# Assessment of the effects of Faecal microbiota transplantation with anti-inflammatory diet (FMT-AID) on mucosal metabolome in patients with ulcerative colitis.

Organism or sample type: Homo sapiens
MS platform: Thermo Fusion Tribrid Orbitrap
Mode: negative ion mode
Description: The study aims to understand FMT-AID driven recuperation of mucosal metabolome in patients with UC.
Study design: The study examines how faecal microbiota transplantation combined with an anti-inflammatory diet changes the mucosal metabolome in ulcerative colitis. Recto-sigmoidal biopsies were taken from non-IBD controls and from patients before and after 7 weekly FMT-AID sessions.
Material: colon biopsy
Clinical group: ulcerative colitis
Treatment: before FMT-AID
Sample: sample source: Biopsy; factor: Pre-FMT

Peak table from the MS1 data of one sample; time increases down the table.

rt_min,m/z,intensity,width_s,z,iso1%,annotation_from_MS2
6.68,306.056,2.4e5,9,1,11,C13H12N3O4S-
6.68,352.061,2.4e5,7,1,16,C14H14N3O6S-
6.74,194.046,6.0e6,41,1,9,C9H9NO4 [M-H]-
6.74,150.056,1.6e5,43,1,9,C8H8NO2-
6.77,262.033,3.1e5,41,1,12,
6.80,279.024,2.0e5,39,-,-,
6.86,259.130,8.6e5,9,1,12,
6.86,413.204,2.6e5,11,1,19,C18H29N4O7-
6.89,91.004,5.4e6,14,-,-,
6.91,385.246,1.8e5,12,1,21,C18H33N4O5-
7.12,241.119,3.3e5,9,1,13,C11H17N2O4-
7.12,615.347,2.9e5,9,1,27,C26H47N8O9-
7.15,165.019,2.3e5,43,1,8,
7.18,116.928,9.9e5,14,-,-,
7.21,281.140,1.7e5,9,1,17,C15H21O5-
7.27,91.003,5.4e6,25,-,-,
7.27,112.985,1.0e6,18,-,-,
7.27,460.241,2.0e5,9,1,20,C19H34N5O8-
7.30,131.071,5.3e5,12,1,5,
7.30,495.210,1.8e5,9,1,22,
7.33,116.928,1.0e6,36,-,-,
7.36,89.024,1.2e6,21,-,-,
7.36,225.113,2.5e5,9,1,12,
7.42,391.199,1.4e5,7,1,19,C19H27N4O5-
7.45,368.052,1.8e5,9,-,-,
7.51,302.031,1.4e5,34,1,16,C14H8NO7-
7.54,112.985,9.9e5,11,-,-,
7.54,329.124,2.3e5,11,1,14,C15H21O8-
7.60,112.986,9.7e5,11,-,-,
7.60,165.056,8.7e5,9,1,9,C9H9O3-
7.63,616.331,2.3e5,9,1,31,
7.63,632.378,1.3e5,9,1,30,
7.66,91.004,5.1e6,7,-,-,
7.66,674.373,4.7e5,9,1,30,C29H52N7O11-
7.66,204.067,3.5e5,9,-,-,
7.72,872.384,2.1e5,7,1,39,
7.72,348.193,1.5e5,9,1,19,C18H26N3O4-
7.74,208.062,1.5e6,30,1,10,
7.74,183.066,2.4e5,7,1,9,C9H11O4-
7.77,129.056,2.1e5,441,-,-,
